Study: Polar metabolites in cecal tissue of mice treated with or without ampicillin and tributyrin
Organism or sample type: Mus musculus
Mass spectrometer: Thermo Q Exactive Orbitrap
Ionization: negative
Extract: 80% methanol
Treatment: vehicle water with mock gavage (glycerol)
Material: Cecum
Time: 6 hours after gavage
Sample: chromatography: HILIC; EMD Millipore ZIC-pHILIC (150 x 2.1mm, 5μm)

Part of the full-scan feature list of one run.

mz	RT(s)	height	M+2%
808.550	133	5.0e5	-
768.497	133	4.6e5	-
814.535	133	4.6e5	-
671.466	133	4.3e5	-
669.436	133	4.1e5	-
756.555	133	4.0e5	-
518.288	133	4.0e5	-
758.511	133	3.7e5	-
453.337	133	3.7e5	-
517.281	133	3.6e5	-
516.309	133	3.5e5	-
780.556	133	3.4e5	-
627.521	133	3.4e5	-
572.373	133	3.3e5	-
468.243	133	3.2e5	-
571.494	133	3.0e5	-
834.566	133	2.9e5	-
874.559	133	2.8e5	-
752.523	133	2.7e5	-
673.480	133	2.7e5	-
535.473	133	1.9e5	-
473.364	133	1.8e5	-
525.252	133	1.6e5	-
145.052	134	4.7e5	-
65.998	134	4.6e5	-
91.040	134	3.3e5	-
91.030	134	2.3e5	-
286.185	134	2.1e5	-
323.259	134	1.7e5	-
317.212	134	1.6e5	-
71.014	134	1.5e5	-
239.129	134	1.4e5	-
225.025	134	1.0e5	-
333.220	134	8.1e4	-
567.264	135	4.7e5	-
814.596	135	4.3e5	-
510.321	135	4.3e5	-
813.585	135	4.2e5	-
532.305	135	4.1e5	-
672.497	135	4.0e5	-
